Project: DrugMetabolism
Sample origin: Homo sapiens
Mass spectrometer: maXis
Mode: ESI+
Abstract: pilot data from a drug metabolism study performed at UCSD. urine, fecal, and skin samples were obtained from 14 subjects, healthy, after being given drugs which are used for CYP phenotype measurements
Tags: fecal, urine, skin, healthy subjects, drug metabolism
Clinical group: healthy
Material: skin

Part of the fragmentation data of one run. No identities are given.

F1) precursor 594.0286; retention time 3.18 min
89.054:39;133.086:50
144.075:38;146.093:29
177.109:51;181.046:31
184.069:81;191.069:32
211.131:29;233.078:28
337.203:39;351.209:34
365.131:38;365.153:34
405.185:39;453.241:31
479.270:44;480.270:32
481.279:38;591.277:71
591.312:100;592.316:45

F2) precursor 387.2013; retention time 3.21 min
83.080:14;95.083:13
105.029:11;143.071:10
147.110:16;149.059:10
151.111:10;155.102:17
157.083:12;183.098:10
189.115:16;205.088:13
217.080:15;245.072:14
247.089:14;309.108:13
311.220:11;319.089:15
327.146:11;369.195:11
385.125:15;387.205:100

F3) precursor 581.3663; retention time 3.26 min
80.052:8;89.055:15
102.062:6;127.070:8
133.083:21;155.103:6
166.089:7;168.105:6
177.108:16;188.103:10
233.081:6;267.121:7
267.156:11;335.196:8
337.105:12;351.186:9
352.188:7;377.230:6
465.278:10;578.335:17
579.348:94;581.364:100

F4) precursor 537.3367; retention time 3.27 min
123.079:5;125.091:5
167.107:5;183.102:7
195.121:4;273.126:6
293.169:4;325.159:5
325.200:6;335.144:4
335.185:5;337.108:7
453.185:4;477.258:5
503.305:5;517.288:6
534.272:7;534.319:10
535.294:55;535.320:60
535.382:4;537.338:100

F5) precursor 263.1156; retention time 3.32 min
105.028:2;125.091:3
139.034:9;147.987:2
149.057:3;150.054:2
155.074:3;167.055:4
173.011:2;178.945:2
193.158:3;201.052:3
202.009:4;203.088:2
227.137:3;238.099:3
247.084:3;251.124:3
260.190:2;260.227:3
261.111:100;263.118:35

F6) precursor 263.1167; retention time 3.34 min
105.029:4;117.063:4
139.038:13;140.037:5
147.114:4;149.057:5
157.015:4;157.129:4
159.065:5;171.115:5
172.984:5;175.070:4
192.110:4;211.111:4
218.113:4;228.163:6
234.120:4;235.109:4
245.154:8;246.168:5
247.128:5;261.108:100

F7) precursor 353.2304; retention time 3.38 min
101.055:6;109.099:2
111.075:3;125.062:3
125.094:2;135.076:2
139.073:3;141.089:2
165.090:3;169.082:2
183.103:4;183.141:2
209.117:10;234.118:4
258.097:3;266.112:4
287.219:2;297.178:2
315.196:3;335.220:2
351.211:26;353.231:100

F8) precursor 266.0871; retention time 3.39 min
105.029:100;107.083:23
125.093:18;127.108:29
139.108:19;149.061:37
155.105:54;157.044:18
163.073:60;167.024:18
181.122:21;182.969:27
205.124:25;207.137:39
211.146:22;231.134:27
233.089:26;247.121:24
247.170:18;249.147:63
253.016:97;253.047:21

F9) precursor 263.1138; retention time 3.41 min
261.110:100;263.114:24

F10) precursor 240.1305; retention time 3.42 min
105.029:22;117.087:11
123.041:2;163.073:100
164.077:9

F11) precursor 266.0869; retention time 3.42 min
99.070:11;105.030:59
127.106:19;141.141:27
155.101:11;163.070:20
164.076:11;164.993:11
180.972:12;194.966:20
207.030:13;209.024:17
209.111:12;212.990:14
234.999:12;241.019:17
249.109:12;251.001:11
251.017:13;253.018:100
255.017:14;256.113:13

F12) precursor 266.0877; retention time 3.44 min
81.027:11;99.045:15
105.029:47;121.100:21
135.068:12;137.131:10
155.104:46;163.071:10
179.102:13;182.994:11
201.975:13;206.113:11
218.109:13;223.136:14
230.089:18;230.995:13
247.170:11;249.147:23
249.187:21;250.200:14
253.014:100;254.016:16

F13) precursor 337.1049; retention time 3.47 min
99.080:3;135.113:3
137.061:3;145.101:3
155.127:4;161.096:3
163.074:3;169.120:3
175.148:4;177.089:4
207.101:3;209.093:3
209.116:4;228.156:3
233.203:3;234.084:3
236.096:3;237.148:3
301.174:5;335.185:8
335.219:18;337.105:100

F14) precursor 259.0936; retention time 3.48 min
258.136:1;259.094:100

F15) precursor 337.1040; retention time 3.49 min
123.115:3;127.104:2
133.097:3;137.091:3
171.085:3;183.109:2
193.106:3;211.088:3
215.107:3;223.092:2
231.140:2;233.115:4
264.113:3;265.037:2
302.088:2;311.058:3
317.177:3;319.187:3
321.199:3;335.179:9
335.217:9;337.106:100

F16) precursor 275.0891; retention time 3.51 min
137.058:4;143.032:5
157.085:8;161.097:4
166.059:4;171.042:12
172.061:4;175.111:5
186.086:12;197.010:7
203.108:5;206.058:5
213.049:4;215.072:11
220.163:4;229.109:5
232.137:4;249.036:4
255.125:4;259.213:4
267.151:5;275.089:100

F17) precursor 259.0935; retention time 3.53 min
259.094:100

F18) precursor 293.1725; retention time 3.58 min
91.048:4;111.074:6
123.038:49;125.087:5
147.089:5;151.072:7
151.116:9;165.085:19
166.055:4;175.106:5
177.088:12;179.069:5
183.050:4;183.097:24
184.099:6;200.066:5
217.159:5;235.130:37
275.170:6;277.211:5
287.109:6;293.171:100

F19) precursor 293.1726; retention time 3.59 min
93.064:19;99.041:20
121.062:16;121.096:10
123.039:56;137.091:10
149.094:12;151.075:28
163.107:16;171.108:13
172.127:10;177.090:10
183.098:13;187.122:11
201.124:18;235.131:32
275.174:11;277.156:18
277.195:13;287.117:14
291.191:14;293.173:100

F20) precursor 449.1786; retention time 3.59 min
123.041:2;133.060:10
183.093:3;191.106:2
193.115:3;227.125:5
241.144:5;245.139:3
249.144:5;250.115:3
259.157:4;351.211:3
389.218:2;391.207:2
393.221:3;411.238:4
429.250:8;430.248:4
433.258:3;447.232:14
447.274:13;449.177:100

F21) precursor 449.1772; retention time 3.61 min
133.060:2;147.044:1
163.073:1;189.111:2
193.123:1;227.130:3
241.143:5;245.138:3
246.140:1;259.154:1
279.129:1;333.094:6
351.212:3;411.245:2
412.242:1;413.232:1
429.246:5;430.258:1
447.193:2;447.239:6
447.263:4;449.178:100

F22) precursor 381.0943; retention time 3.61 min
105.039:5;137.055:5
153.082:6;153.107:5
153.126:8;163.068:10
181.077:7;193.120:5
207.137:5;233.076:44
235.131:9;263.163:5
307.144:5;323.074:5
329.214:5;360.191:5
361.281:5;363.178:11
379.185:9;379.209:21
379.251:16;381.092:100

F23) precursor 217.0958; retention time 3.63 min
83.082:6;107.087:6
118.939:5;165.056:4
165.079:4;177.933:3
178.073:5;180.105:5
183.074:5;191.024:4
194.917:4;194.978:3
195.052:14;197.991:5
198.093:5;199.159:7
201.162:6;202.062:5
202.090:5;206.108:6
209.084:5;217.098:100

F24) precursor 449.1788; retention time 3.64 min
105.029:2;123.033:2
149.020:7;149.058:15
150.060:1;193.086:3
193.118:3;249.146:2
251.127:1;291.162:2
333.094:4;334.097:2
337.023:1;347.213:2
351.219:3;393.090:2
429.239:2;430.268:1
433.256:2;447.234:11
447.273:3;449.178:100

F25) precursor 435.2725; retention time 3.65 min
121.061:1;125.062:1
125.093:1;133.098:1
163.074:1;203.143:2
209.114:1;245.124:1
261.150:1;281.170:1
319.187:2;333.206:1
371.732:1;399.222:2
403.223:1;415.229:1
417.260:1;419.241:1
433.220:13;433.256:24
433.325:1;435.272:100

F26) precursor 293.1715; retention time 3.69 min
93.066:19;111.076:36
113.057:12;123.036:44
123.071:18;125.095:15
151.064:12;165.077:76
177.165:11;183.098:44
187.069:13;207.144:14
235.130:17;248.865:12
265.129:14;267.108:14
275.205:21;276.202:15
277.211:100;287.115:40
291.171:25;293.172:97

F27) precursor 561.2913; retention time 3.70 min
183.098:15;183.117:12
201.127:19;227.127:18
228.127:13;261.113:20
267.158:21;293.171:100
294.179:12;321.170:12
323.169:14;363.210:13
373.190:24;397.224:13
415.235:18;441.218:12
541.389:19;558.230:13
558.272:12;559.208:16
559.258:32;559.324:67

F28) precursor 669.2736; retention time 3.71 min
143.066:2;147.115:1
169.101:1;227.146:1
287.162:2;337.101:1
353.101:1;353.172:2
365.204:2;429.188:2
489.217:2;549.229:6
609.251:12;610.246:3
611.258:2;633.360:1
666.315:2;666.353:2
666.398:2;667.320:8
667.392:3;669.273:100

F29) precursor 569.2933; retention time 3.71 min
137.091:3;155.103:4
171.117:3;179.105:3
227.126:5;293.140:6
337.195:3;351.171:4
381.193:8;388.206:4
395.211:4;435.231:3
457.216:3;470.227:3
519.330:3;553.297:4
565.369:5;566.295:7
566.374:46;567.314:14
567.343:15;569.292:100

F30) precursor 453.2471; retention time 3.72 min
105.029:2;151.039:3
155.107:3;166.094:3
182.123:3;209.119:3
227.126:5;229.158:2
290.160:4;311.185:2
314.176:2;335.186:2
350.094:3;393.167:3
393.228:2;401.155:2
433.249:2;437.122:2
437.248:2;450.250:5
451.265:32;453.245:100

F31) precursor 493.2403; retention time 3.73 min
99.038:5;125.092:5
143.105:4;151.109:6
173.141:4;203.145:3
211.131:4;227.008:4
227.164:5;233.079:4
237.150:4;239.042:3
245.138:3;279.158:3
283.136:6;297.105:4
363.196:4;475.286:4
477.320:4;490.289:7
491.275:27;493.242:100

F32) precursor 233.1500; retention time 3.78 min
110.969:4;123.074:3
145.059:5;152.069:5
153.021:3;160.006:4
164.127:4;166.075:10
173.131:4;175.100:3
179.143:3;186.079:5
193.034:7;195.070:5
195.095:3;199.074:5
207.116:7;209.092:6
211.035:4;223.084:6
227.957:5;233.152:100

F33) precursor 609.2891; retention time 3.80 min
149.058:6;193.080:6
225.119:5;227.132:5
251.125:6;285.224:5
335.183:5;337.103:11
339.163:5;363.210:5
365.137:19;365.197:5
366.146:5;387.242:7
417.243:7;429.193:7
435.227:5;489.211:6
549.227:7;607.303:17
607.385:14;609.288:100

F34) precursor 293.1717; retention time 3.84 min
93.061:11;107.080:10
113.091:8;123.040:34
137.131:6;139.034:6
139.111:7;143.105:6
149.129:9;161.062:6
174.132:5;177.069:8
177.158:9;183.094:11
192.094:5;235.128:10
273.184:8;275.203:8
276.199:7;277.219:5
282.108:5;293.172:100

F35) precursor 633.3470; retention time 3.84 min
135.111:37;189.111:75
227.131:93;316.282:53
319.221:40;321.201:51
335.221:45;365.137:42
387.234:51;397.230:58
407.247:53;415.231:73
427.235:41;428.240:38
429.227:37;445.246:84
446.236:40;577.339:39
595.353:62;615.344:66
631.301:57;631.342:100

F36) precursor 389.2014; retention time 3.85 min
130.997:3;153.999:20
163.003:8;182.031:29
182.209:2;191.038:16
201.044:4;208.991:3
210.064:43;219.067:12
238.096:65;239.099:3
247.102:7;266.128:100
267.130:3;275.135:3
288.994:3;303.114:5
306.997:8;319.067:2
321.123:6;363.063:6

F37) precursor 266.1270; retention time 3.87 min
127.114:22;129.023:21
140.001:38;145.092:24
149.013:20;153.048:19
163.004:18;163.074:49
173.087:20;179.087:25
182.033:100;191.036:50
201.988:18;203.154:27
207.106:34;210.064:32
238.274:26;244.086:20
247.101:19;247.170:18
249.241:25;255.133:20

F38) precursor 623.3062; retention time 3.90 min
245.939:5;393.970:8
413.978:6;435.197:5
457.987:7;475.996:6
477.987:11;540.005:36
558.018:12;620.371:6
621.285:4;621.332:7
621.419:53;623.305:100

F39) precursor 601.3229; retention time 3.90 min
117.090:14;125.094:8
171.098:11;189.111:13
209.120:10;227.128:54
228.130:17;261.111:11
337.108:7;365.135:27
397.221:37;398.221:10
413.214:65;414.225:25
415.231:19;416.242:9
565.287:8;583.311:100
584.311:39;585.313:11
598.331:11;599.335:12

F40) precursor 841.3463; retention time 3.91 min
193.101:1;195.115:1
279.176:2;339.196:1
340.198:1;399.223:1
481.220:1;491.275:1
601.263:1;661.289:2
721.303:6;722.300:2
781.322:15;782.328:5
783.318:1;809.868:1
837.464:1;837.503:1
838.420:1;838.476:1
839.431:1;841.345:100

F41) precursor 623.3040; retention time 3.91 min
287.950:3;329.957:3
331.951:6;393.969:5
435.196:4;455.986:5
475.993:5;477.992:7
540.006:27;558.016:10
621.419:100;623.303:48

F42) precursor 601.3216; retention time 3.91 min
117.086:20;175.130:24
189.109:8;227.127:36
233.176:13;261.109:7
319.226:5;335.225:6
353.188:5;365.138:20
395.199:7;397.224:19
398.224:8;413.216:38
414.221:9;415.229:8
565.296:9;583.312:36
584.315:20;597.324:8
598.330:100;599.331:37

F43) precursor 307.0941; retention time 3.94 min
99.032:2;99.077:4
125.098:4;127.073:4
135.115:5;179.110:3
180.096:3;193.118:3
221.115:4;228.096:4
231.118:3;245.074:3
245.142:4;246.191:3
259.166:3;263.085:6
265.150:3;291.197:8
299.142:3;305.124:4
305.171:7;307.094:100

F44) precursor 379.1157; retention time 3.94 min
85.065:2;113.053:2
117.070:2;125.090:2
139.064:2;171.117:2
178.142:2;193.060:2
205.116:3;207.137:2
209.113:2;249.058:2
257.084:2;277.049:2
293.153:2;333.103:2
339.144:3;359.254:2
361.214:2;377.169:6
377.231:13;379.115:100

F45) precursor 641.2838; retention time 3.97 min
143.102:6;151.070:5
156.097:4;191.145:4
227.127:35;228.126:4
245.072:6;263.083:5
265.140:4;283.150:6
331.187:4;415.241:6
453.182:22;454.182:11
455.235:5;471.198:9
595.334:5;623.381:5
638.406:6;639.333:24
639.386:7;641.282:100

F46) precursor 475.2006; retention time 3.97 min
89.051:7;95.080:7
105.031:7;117.084:10
149.020:23;149.057:58
151.064:8;161.035:17
163.073:61;164.075:10
167.032:7;173.133:18
193.084:13;221.116:7
237.075:15;271.166:7
275.124:11;361.123:7
415.188:18;472.248:7
473.252:46;475.208:100

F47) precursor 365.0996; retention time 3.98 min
93.053:2;179.105:2
180.988:9;189.054:2
193.118:1;211.096:2
243.107:2;246.094:2
250.144:1;251.106:1
265.133:1;293.114:2
331.192:2;333.150:1
342.206:1;345.239:3
356.703:1;363.119:3
363.185:3;363.214:3
363.251:2;365.100:100

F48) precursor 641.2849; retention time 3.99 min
137.128:11;197.119:14
227.130:22;263.076:11
311.144:10;322.176:10
337.105:14;377.248:11
389.176:12;418.231:13
453.178:25;453.245:24
471.190:21;581.329:10
605.326:11;623.373:13
624.313:10;638.327:10
638.405:12;639.287:22
639.346:51;641.279:100

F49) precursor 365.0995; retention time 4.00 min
125.058:3;135.078:4
152.991:7;153.094:3
162.978:6;180.988:48
194.124:4;199.000:19
211.090:7;235.095:4
237.056:6;243.095:3
255.063:9;277.184:4
293.111:6;303.191:4
311.129:4;323.670:3
363.189:5;363.219:18
363.257:6;365.102:100

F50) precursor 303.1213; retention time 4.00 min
89.054:4;97.097:8
105.029:7;111.114:4
118.983:4;158.971:4
203.179:4;219.102:4
242.175:4;243.184:4
249.113:5;249.221:4
254.131:4;259.166:4
264.135:4;270.094:4
273.169:5;283.018:4
287.177:5;290.158:4
295.177:7;303.120:100

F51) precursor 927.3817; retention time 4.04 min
167.083:1;293.185:1
305.190:1;365.218:1
425.229:1;507.245:1
567.253:1;687.304:1
747.323:2;748.340:1
807.345:3;808.351:1
867.360:7;868.374:3
869.367:1;910.885:1
923.457:1;924.493:1
924.585:1;925.370:1
925.509:1;927.382:100

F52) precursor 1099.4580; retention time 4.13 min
192.093:1;406.024:1
619.303:1;622.028:2
679.302:1;739.298:1
739.329:2;740.359:1
800.358:2;812.573:2
859.364:4;919.387:3
920.758:2;941.653:2
979.414:3;980.425:5
1039.419:6;1039.856:2
1040.435:6;1094.707:1
1096.540:1;1099.454:100

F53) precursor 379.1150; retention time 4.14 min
118.046:11;137.053:6
140.059:7;145.102:6
149.056:8;150.062:13
151.045:8;151.062:13
163.072:7;168.140:7
183.132:6;198.080:6
207.142:7;209.129:6
235.121:7;249.150:16
285.191:6;302.064:7
306.220:6;377.226:13
377.311:12;379.115:100

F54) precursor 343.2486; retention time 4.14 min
105.029:80;106.032:13
109.093:6;125.098:9
127.108:5;149.057:100
150.059:14;163.072:40
196.952:9;200.983:6
212.984:7;238.999:11
265.015:13;266.020:11
267.018:8;269.020:5
281.031:12;283.026:92
284.031:11;285.025:9
287.026:6;343.251:25

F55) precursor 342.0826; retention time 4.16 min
105.030:85;106.032:7
149.057:100;150.058:15
163.072:12;182.972:4
194.984:3;196.951:4
200.984:5;212.984:12
220.988:5;238.999:29
263.020:4;265.014:14
267.013:6;281.033:7
283.026:89;284.028:15
285.030:20;287.021:5
340.108:7;342.084:18

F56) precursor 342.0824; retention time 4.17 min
105.029:78;106.035:6
149.057:100;150.062:8
163.072:15;182.973:2
200.983:5;212.980:4
220.989:3;238.999:13
257.010:3;265.015:12
266.011:3;267.014:8
281.028:7;282.027:3
283.026:70;284.028:5
285.024:17;340.113:6
342.084:13

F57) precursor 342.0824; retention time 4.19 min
105.030:79;106.032:7
149.057:100;150.061:6
163.071:10;164.075:3
194.971:2;200.985:3
212.982:7;214.982:3
220.985:2;239.000:11
265.012:12;267.011:3
281.034:4;282.041:2
283.026:74;284.028:7
285.027:13;340.113:8
340.202:2;342.085:12

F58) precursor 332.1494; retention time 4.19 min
105.029:7;149.057:100
150.061:10;197.010:3
285.064:2

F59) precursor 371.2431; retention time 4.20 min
93.064:3;97.096:3
125.092:15;127.109:18
135.074:3;143.105:2
149.058:21;153.089:2
154.095:2;163.069:2
171.100:11;189.067:2
189.109:21;197.086:3
227.123:7;260.158:2
315.128:3;319.126:2
348.991:2;352.247:2
369.378:3;371.243:100

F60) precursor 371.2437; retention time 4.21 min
97.095:7;125.092:32
127.067:6;127.109:28
141.076:7;149.059:25
159.113:11;161.992:7
167.110:6;171.097:16
187.112:6;189.113:17
224.162:7;227.059:7
247.120:7;286.122:7
292.221:8;305.171:6
340.222:6;369.264:18
369.383:12;371.243:100

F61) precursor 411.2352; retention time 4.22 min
99.037:9;105.068:6
115.031:5;121.097:6
127.070:6;127.104:5
149.057:12;155.124:5
205.122:5;223.133:6
267.051:5;293.230:6
319.101:8;323.146:8
334.092:5;355.225:5
372.663:7;375.241:6
392.319:6;409.253:10
409.353:7;411.235:100

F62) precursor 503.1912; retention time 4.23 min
105.029:5;149.057:100
150.061:10;193.083:15
293.102:8;294.103:3
337.128:12;501.326:3

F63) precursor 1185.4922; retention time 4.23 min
257.131:1;383.231:1
443.258:1;503.273:1
525.173:1;825.367:1
945.416:1;1005.435:2
1006.434:1;1065.441:4
1066.451:3;1067.449:1
1115.919:1;1125.474:7
1126.468:4;1127.485:2
1128.477:1;1181.546:1
1182.542:1;1183.482:1
1183.903:1;1185.491:100
